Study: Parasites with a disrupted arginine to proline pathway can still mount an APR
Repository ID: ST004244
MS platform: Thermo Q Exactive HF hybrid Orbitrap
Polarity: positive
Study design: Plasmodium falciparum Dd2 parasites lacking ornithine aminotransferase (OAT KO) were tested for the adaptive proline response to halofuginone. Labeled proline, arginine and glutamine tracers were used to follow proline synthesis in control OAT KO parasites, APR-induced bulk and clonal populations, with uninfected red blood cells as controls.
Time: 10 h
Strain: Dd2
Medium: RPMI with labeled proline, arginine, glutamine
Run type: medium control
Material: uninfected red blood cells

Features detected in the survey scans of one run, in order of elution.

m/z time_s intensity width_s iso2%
110.009 526 2.2e6 2 -
198.053 526 1.4e6 7 -
118.086 526 8.7e5 1 -
143.959 526 7.0e5 6 -
141.000 526 5.6e5 1 -
202.144 526 1.5e6 2 -
160.097 526 8.2e5 6 -
124.087 527 9.9e5 4 -
158.027 527 1.7e6 3 -
440.204 527 4.6e5 6 -
105.110 527 4.4e5 1 -
221.170 528 1.0e6 4 -
118.086 528 9.9e5 2 -
112.006 528 5.2e5 3 -
102.128 528 1.1e6 4 -
153.033 528 8.9e5 3 -
144.982 528 7.8e5 8 -
195.088 528 4.6e5 6 -
128.019 528 1.7e6 3 -
186.149 528 4.6e5 5 -
177.131 529 7.4e5 3 -
173.136 529 6.3e5 5 -
129.066 530 1.8e6 4 -
130.159 530 7.1e5 10 -
118.065 530 5.7e5 8 -
110.009 530 3.8e6 5 -
111.010 531 5.0e5 12 -
128.019 531 1.7e6 2 -
184.986 531 1.2e6 3 -
124.087 531 1.0e6 2 -
242.079 532 1.5e6 5 9
206.127 532 7.3e5 4 -
141.000 532 7.1e5 7 -
100.076 532 3.0e6 6 -
143.959 532 4.7e5 10 -
118.065 532 6.6e5 2 -
110.009 532 3.5e6 1 -
160.133 532 1.1e6 2 -
226.105 533 1.0e6 4 -
85.028 533 7.2e5 4 -
100.076 533 3.1e6 4 -
102.128 533 1.2e6 6 -
128.019 533 1.6e6 4 -
156.042 533 5.4e5 7 -
110.009 533 3.6e6 6 -
196.170 533 3.1e6 6 -
132.077 533 1.4e6 3 -
187.225 533 1.3e6 2 -
184.986 533 1.2e6 3 -
125.986 533 7.7e5 2 -
195.088 533 4.6e5 3 -
176.128 534 8.2e5 4 -
158.027 534 2.0e6 4 -
216.085 534 1.3e6 17 -
118.086 534 1.3e6 7 -
118.065 534 6.2e5 8 -
263.168 534 2.0e6 4 -
172.133 534 9.8e5 7 -
124.087 535 1.0e6 2 -
300.120 535 8.8e5 4 -
144.982 535 7.1e5 2 -
84.960 535 7.0e5 1 -
156.042 535 5.7e5 2 -
118.086 535 1.3e6 1 -
125.986 535 3.7e6 1 -
184.986 535 9.7e5 6 -
124.087 536 9.8e5 3 -
230.113 536 8.1e5 4 -
195.088 536 4.7e5 11 -
156.042 536 7.8e5 2 -
100.076 537 3.1e6 2 -
102.128 537 1.3e6 3 -
143.997 537 7.6e5 3 -
196.170 538 2.9e6 3 -
187.225 538 1.3e6 4 -
144.982 538 8.1e5 4 -
84.960 538 2.4e6 3 -
110.009 538 2.1e6 3 -
156.042 538 1.2e6 2 -
128.019 538 8.2e5 2 -
168.099 538 5.4e5 4 -
162.112 538 2.7e6 1 -
158.027 538 1.8e6 4 -
118.086 538 3.2e6 2 -
100.076 539 2.9e6 2 -
152.947 539 6.3e5 5 -
143.997 539 9.6e5 2 -
132.077 539 6.9e5 2 -
74.096 539 3.7e6 5 -
84.960 540 2.8e6 3 -
158.027 540 1.5e6 2 -
124.087 540 1.0e6 4 -
200.068 540 8.4e5 2 -
196.170 541 2.9e6 1 -
200.068 541 1.3e6 1 -
143.997 541 1.0e6 2 -
200.128 541 4.4e5 4 -
144.982 541 8.1e5 1 -
152.947 541 7.4e5 2 -
184.986 541 7.1e5 4 -
